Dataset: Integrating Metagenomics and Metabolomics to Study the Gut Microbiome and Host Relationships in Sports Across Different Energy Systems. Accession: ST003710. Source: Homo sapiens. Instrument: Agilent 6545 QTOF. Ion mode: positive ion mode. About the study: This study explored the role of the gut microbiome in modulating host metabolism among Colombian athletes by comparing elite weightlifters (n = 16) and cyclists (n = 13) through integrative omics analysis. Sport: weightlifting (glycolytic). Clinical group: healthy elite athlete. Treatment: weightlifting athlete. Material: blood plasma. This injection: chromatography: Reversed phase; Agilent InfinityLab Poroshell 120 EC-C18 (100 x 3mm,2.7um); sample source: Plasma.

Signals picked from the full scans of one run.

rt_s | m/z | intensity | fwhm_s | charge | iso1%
1062 | 753.573 | 2.5e3 | 32 | - | -
1062 | 753.586 | 2.2e3 | 8 | - | -
1062 | 225.043 | 2.2e3 | 13 | - | -
1062 | 372.103 | 2.0e3 | 4 | - | -
1062 | 706.585 | 1.9e3 | 11 | - | -
1062 | 830.623 | 1.7e3 | 7 | - | -
1063 | 223.064 | 4.4e3 | 16 | - | -
1063 | 733.613 | 2.8e3 | 46 | - | -
1063 | 817.593 | 2.6e3 | 25 | - | -
1063 | 848.649 | 2.5e3 | 27 | - | -
1063 | 776.571 | 2.4e3 | 20 | - | -
1063 | 675.542 | 2.2e3 | 16 | - | -
1064 | 341.018 | 7.9e3 | 15 | 1 | 32
1064 | 872.541 | 3.9e3 | 21 | 1 | 56
1064 | 670.468 | 2.6e3 | 5 | - | -
1064 | 793.055 | 2.4e3 | 15 | - | -
1064 | 876.567 | 2.2e3 | 18 | - | -
1064 | 874.556 | 2.0e3 | 16 | - | -
1065 | 150.027 | 4.0e3 | 15 | - | -
1065 | 743.611 | 3.2e3 | 8 | - | -
1065 | 557.094 | 2.8e3 | 10 | - | -
1065 | 297.083 | 2.8e3 | 11 | - | -
1065 | 57.070 | 2.6e3 | 12 | - | -
1065 | 326.966 | 2.5e3 | 7 | - | -
1065 | 726.553 | 2.4e3 | 26 | - | -
1065 | 149.069 | 1.9e3 | 5 | - | -
1065 | 944.469 | 1.8e3 | 16 | - | -
1065 | 80.940 | 1.6e3 | 9 | - | -
1066 | 147.066 | 5.8e3 | 14 | - | -
1066 | 281.069 | 5.4e3 | 9 | - | -
1066 | 221.085 | 5.0e3 | 12 | - | -
1066 | 391.285 | 3.6e3 | 9 | - | -
1066 | 764.548 | 3.5e3 | 9 | - | -
1066 | 299.062 | 2.9e3 | 9 | - | -
1066 | 723.540 | 2.6e3 | 28 | - | -
1067 | 706.540 | 4.3e3 | 38 | - | -
1067 | 823.639 | 3.8e3 | 157 | - | -
1067 | 764.561 | 3.3e3 | 33 | - | -
1067 | 752.666 | 2.0e3 | 9 | - | -
1067 | 736.575 | 1.9e3 | 12 | - | -
1068 | 790.619 | 7.2e3 | 134 | - | -
1068 | 774.633 | 3.8e3 | 19 | - | -
1068 | 834.654 | 3.0e3 | 22 | - | -
1068 | 121.064 | 2.6e3 | 60 | - | -
1068 | 826.598 | 2.1e3 | 7 | - | -
1069 | 743.580 | 6.7e3 | 60 | - | -
1069 | 820.581 | 5.3e3 | 20 | - | -
1069 | 659.483 | 3.1e3 | 6 | - | -
1069 | 741.561 | 2.1e3 | 17 | - | -
1069 | 764.631 | 1.6e3 | 9 | - | -
1070 | 823.542 | 6.5e3 | 21 | - | -
1070 | 707.543 | 3.1e3 | 22 | - | -
1070 | 718.576 | 3.0e3 | 46 | 1 | 64
1070 | 767.674 | 2.4e3 | 8 | - | -
1070 | 835.670 | 2.2e3 | 6 | - | -
1070 | 837.673 | 1.9e3 | 20 | - | -
1070 | 844.524 | 1.6e3 | 9 | - | -
1071 | 263.237 | 7.8e3 | 11 | - | -
1071 | 635.464 | 7.8e3 | 17 | 1 | 42
1071 | 798.631 | 5.9e3 | 149 | - | -
1071 | 299.259 | 5.8e3 | 13 | - | -
1071 | 312.327 | 5.1e3 | 7 | - | -
1071 | 773.628 | 4.6e3 | 21 | - | -
1071 | 245.227 | 2.9e3 | 9 | - | -
1071 | 793.643 | 2.8e3 | 7 | - | -
1071 | 755.543 | 2.7e3 | 20 | - | -
1071 | 801.686 | 2.1e3 | 21 | - | -
1071 | 69.070 | 1.8e3 | 5 | - | -
1072 | 445.121 | 7.8e3 | 8 | - | -
1072 | 614.538 | 3.5e3 | 7 | - | -
1072 | 429.089 | 3.4e3 | 18 | - | -
1072 | 889.526 | 3.0e3 | 38 | - | -
1072 | 865.526 | 2.4e3 | 31 | - | -
1072 | 952.481 | 2.2e3 | 15 | - | -
1072 | 765.564 | 2.1e3 | 9 | - | -
1072 | 772.709 | 1.8e3 | 7 | - | -
1073 | 799.539 | 5.9e3 | 24 | 1 | 65
1073 | 446.121 | 4.6e3 | 7 | - | -
1073 | 754.574 | 2.4e3 | 5 | - | -
1073 | 729.669 | 2.1e3 | 13 | - | -
1074 | 59.931 | 6.7e3 | 18 | - | -
1074 | 59.050 | 6.6e3 | 20 | - | -
1074 | 117.091 | 3.1e3 | 12 | - | -
1074 | 447.119 | 3.0e3 | 6 | - | -
1074 | 655.426 | 2.8e3 | 8 | - | -
1074 | 71.086 | 2.6e3 | 17 | - | -
1074 | 928.484 | 2.2e3 | 6 | - | -
1074 | 741.649 | 2.1e3 | 7 | - | -
1074 | 430.090 | 2.1e3 | 6 | - | -
1074 | 848.657 | 2.0e3 | 13 | - | -
1074 | 233.175 | 1.9e3 | 12 | - | -
1074 | 585.375 | 1.9e3 | 11 | - | -
1074 | 746.498 | 1.8e3 | 11 | - | -
1075 | 84.946 | 7.0e3 | 22 | - | -
1075 | 102.954 | 4.5e3 | 25 | - | -
1075 | 813.044 | 3.5e3 | 18 | 2 | 84
1075 | 812.039 | 3.2e3 | 8 | - | -
1075 | 890.527 | 2.7e3 | 7 | - | -
1076 | 799.030 | 3.6e3 | 24 | - | -
1076 | 864.501 | 3.1e3 | 12 | - | -
